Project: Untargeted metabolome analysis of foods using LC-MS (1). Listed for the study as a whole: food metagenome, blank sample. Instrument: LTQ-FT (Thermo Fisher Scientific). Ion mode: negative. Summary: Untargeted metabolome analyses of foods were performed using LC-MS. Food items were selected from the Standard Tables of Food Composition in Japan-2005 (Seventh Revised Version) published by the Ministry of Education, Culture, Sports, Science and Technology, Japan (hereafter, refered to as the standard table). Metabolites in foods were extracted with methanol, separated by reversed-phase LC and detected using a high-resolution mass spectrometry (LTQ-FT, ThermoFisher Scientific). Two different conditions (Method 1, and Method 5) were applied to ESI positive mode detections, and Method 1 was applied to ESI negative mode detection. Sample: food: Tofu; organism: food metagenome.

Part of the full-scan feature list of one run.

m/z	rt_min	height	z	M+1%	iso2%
1185.261	50.29	1.7e4	1	56	-
891.296	50.29	1.7e4	1	38	-
793.332	50.29	1.6e4	1	40	-
1133.543	50.33	2.0e4	1	63	-
1149.541	50.33	1.6e4	1	70	-
1147.559	50.36	5.9e4	1	61	-
743.351	50.36	2.8e4	1	39	-
439.089	50.36	2.5e4	1	22	-
663.268	50.36	2.4e4	1	35	-
1097.339	50.40	7.4e4	1	54	18
1037.319	50.40	4.7e4	1	48	15
584.053	50.43	2.4e4	1	18	74
1277.622	50.43	1.6e4	1	57	-
623.300	50.47	4.4e4	2	75	-
668.298	50.47	2.8e4	2	82	-
620.029	50.47	2.1e4	1	23	83
646.303	50.47	2.1e4	2	93	-
373.187	50.47	2.0e4	1	23	-
645.295	50.47	1.8e4	-	-	-
461.204	50.47	1.6e4	1	26	-
1075.537	50.47	1.5e4	1	70	18
715.283	50.55	9.3e4	1	30	7
1263.606	50.55	2.1e4	1	68	33
654.300	50.58	8.8e4	2	62	-
677.303	50.58	3.9e4	2	79	-
1285.603	50.58	3.0e4	1	43	39
631.298	50.58	1.9e4	2	60	-
1409.631	50.58	1.9e4	1	87	28
665.299	50.58	1.9e4	2	65	-
581.272	50.58	1.6e4	2	65	-
577.157	50.62	3.2e4	1	30	-
975.520	50.66	9.3e4	1	56	16
625.280	50.73	3.1e4	1	24	-
1205.565	50.73	2.0e4	1	53	19
1105.548	50.77	4.2e4	-	-	-
675.306	50.77	1.9e4	2	69	-
1261.592	50.80	4.4e4	1	72	-
1127.257	50.80	3.4e4	1	50	18
1215.273	50.80	2.1e4	1	57	-
1097.245	50.80	1.5e4	1	45	-
1215.586	50.84	5.2e4	1	67	24
409.078	50.84	4.6e4	1	17	-
1017.495	50.88	4.1e4	1	49	-
689.137	50.88	2.4e4	1	35	-
809.289	50.92	4.0e4	1	46	-
943.494	50.92	2.6e4	1	45	14
633.296	50.92	2.5e4	2	68	-
1001.500	50.92	2.3e4	1	62	18
989.500	50.92	1.7e4	1	46	-
473.110	50.96	2.6e4	1	26	-
632.306	50.99	3.1e4	2	56	-
1374.624	51.03	6.1e4	2	150	-
1387.596	51.03	2.4e4	1	86	60
690.551	51.03	2.2e4	-	-	-
613.824	51.03	2.1e4	-	-	-
789.197	51.03	1.6e4	-	-	-
1036.410	51.06	9.7e4	1	54	17
716.297	51.06	4.4e4	2	59	-
1272.594	51.06	3.2e4	2	141	-
668.317	51.06	3.1e4	2	71	-
1343.622	51.06	2.1e4	2	148	-
1335.625	51.06	2.0e4	1	57	-
613.835	51.06	2.0e4	-	-	-
591.263	51.06	1.8e4	2	50	-
1026.381	51.06	1.8e4	1	48	-
789.212	51.06	1.6e4	-	-	-
673.215	51.06	1.5e4	-	-	-
1244.083	51.10	9.7e4	1	41	-
1279.558	51.10	4.6e4	1	75	45
625.782	51.10	1.9e4	-	-	-
1195.570	51.13	8.6e4	2	129	-
1147.560	51.13	7.6e4	1	68	22
1106.551	51.13	2.2e4	-	-	-
690.537	51.13	1.9e4	-	-	-
667.309	51.13	1.8e4	2	85	-
959.526	51.17	9.8e4	1	56	15
1165.570	51.17	4.3e4	1	61	28
690.525	51.17	1.9e4	-	-	-
1156.077	51.17	1.6e4	2	74	-
1223.575	51.21	3.6e4	1	57	22
995.502	51.21	1.8e4	1	47	-
613.806	51.21	1.6e4	-	-	-
505.100	51.25	5.4e4	1	20	-
1331.595	51.25	4.6e4	1	67	41
688.295	51.33	3.1e4	2	66	-
609.302	51.41	7.3e4	2	68	-
655.308	51.41	6.6e4	2	65	-
1219.617	51.41	5.7e4	1	73	25
1149.538	51.41	3.1e4	1	58	-
483.115	51.41	1.9e4	-	-	-
1135.559	51.46	9.7e4	1	56	20
579.209	51.46	5.8e4	1	29	-
613.287	51.46	3.9e4	1	34	-
648.300	51.46	2.8e4	2	49	-
743.350	51.46	2.1e4	1	38	-
697.300	51.50	4.8e4	2	53	-
1349.604	51.50	3.4e4	1	77	-
1078.532	51.58	3.3e4	2	101	-
750.314	51.61	5.6e4	2	68	-
661.252	51.61	4.2e4	1	39	8
1274.599	51.61	3.7e4	2	118	-
1139.565	51.65	2.8e4	2	129	-
1176.561	51.65	1.9e4	2	75	-
1291.640	51.65	1.8e4	1	69	30
685.297	51.65	1.6e4	2	70	-
1336.124	51.73	6.9e4	1	47	8
1119.564	51.73	6.7e4	1	49	18
1103.569	51.78	3.5e4	1	72	22
1219.599	51.78	3.4e4	2	124	-
1117.549	51.78	3.3e4	1	66	-
1162.565	51.78	2.3e4	2	130	-
1226.589	51.78	2.1e4	2	146	-
1289.582	51.78	1.7e4	-	-	-
558.269	51.82	3.4e4	2	61	-
630.308	51.82	1.9e4	2	92	-
1371.599	51.82	1.8e4	-	-	-
1139.542	51.82	1.8e4	1	54	47
653.311	51.82	1.7e4	2	59	-
683.303	51.86	6.4e4	2	69	-
1177.569	51.86	4.7e4	1	71	23
817.294	51.86	3.7e4	1	41	-
1321.608	51.86	3.1e4	1	87	-
827.336	51.86	2.0e4	1	30	-
1133.544	51.91	5.0e4	1	62	24
1099.537	51.91	4.0e4	1	60	21
1033.490	51.94	4.1e4	1	49	-
375.203	51.94	3.7e4	1	19	-
669.307	51.94	3.0e4	2	59	-
1293.616	51.94	2.5e4	1	66	-
1329.577	51.94	2.3e4	1	76	-
829.352	51.94	2.2e4	1	44	-
909.393	51.94	1.9e4	1	44	-
1297.601	51.98	1.0e5	2	144	-
1343.622	51.98	2.9e4	2	153	-
1244.082	51.98	2.7e4	1	33	-
1279.557	51.98	2.3e4	1	53	-
1451.635	52.01	3.7e4	1	60	22
1393.629	52.01	3.2e4	1	80	31
719.314	52.01	3.0e4	2	75	-
649.288	52.01	2.4e4	1	24	-
1355.632	52.01	1.8e4	-	-	-
742.316	52.05	3.2e4	2	55	-
769.365	52.05	2.2e4	1	46	-
789.180	52.05	1.9e4	-	-	-
596.277	52.10	3.1e4	2	51	-
690.563	52.10	1.8e4	-	-	-
675.754	52.10	1.8e4	-	-	-
693.293	52.13	4.3e4	2	69	-
690.547	52.13	3.0e4	-	-	-
562.076	52.13	2.3e4	-	-	-
789.192	52.13	2.2e4	-	-	-
519.215	52.13	2.1e4	1	26	-
1075.536	52.13	2.1e4	1	61	-
673.227	52.13	1.9e4	-	-	-
959.692	52.13	1.9e4	-	-	-
1121.540	52.13	1.9e4	1	59	-
1381.056	52.13	1.6e4	-	-	-
847.072	52.13	1.5e4	-	-	-
654.300	52.17	4.6e4	2	70	-
1397.624	52.17	3.2e4	1	66	-
1374.624	52.17	3.0e4	2	175	-
1387.595	52.17	3.0e4	1	59	63
613.828	52.17	2.5e4	-	-	-
645.295	52.17	2.1e4	2	75	-
561.200	52.17	1.9e4	-	-	-
394.602	52.17	1.7e4	-	-	-
789.204	52.17	1.7e4	-	-	-
1373.127	52.17	1.6e4	-	-	-
716.296	52.20	9.6e4	2	66	-
1340.602	52.20	2.8e4	2	131	-
1351.527	52.20	1.9e4	-	-	-
741.334	52.24	1.6e4	1	38	-
424.955	52.24	1.6e4	-	-	-
613.820	52.28	3.0e4	-	-	-
1328.620	52.28	2.2e4	2	148	-
552.439	52.28	1.7e4	-	-	-
1331.594	52.28	1.6e4	1	64	-
687.287	52.32	5.6e4	2	85	-
959.488	52.32	4.7e4	1	47	13
642.290	52.32	4.6e4	2	61	-
943.493	52.32	3.8e4	1	44	15
1003.514	52.32	3.5e4	1	42	16
1132.552	52.32	3.1e4	2	128	-
664.284	52.32	2.8e4	2	67	-
813.465	52.39	8.0e4	1	50	15
447.224	52.43	3.3e4	1	25	-
1133.540	52.43	2.4e4	1	69	-
845.492	52.47	2.5e4	1	52	-
1029.494	52.47	1.9e4	1	60	20
1215.584	52.51	3.2e4	1	66	24
1135.558	52.51	2.5e4	1	64	24
519.115	52.56	4.5e4	1	23	-
1189.568	52.56	2.9e4	1	51	-
473.109	52.56	2.7e4	1	22	-
565.251	52.60	5.0e4	1	23	-
727.354	52.60	1.6e4	1	43	-
1451.634	52.65	4.6e4	1	68	28
1017.493	52.65	1.9e4	1	51	-
684.813	52.69	1.6e4	-	-	-
661.308	52.73	3.2e4	2	69	-
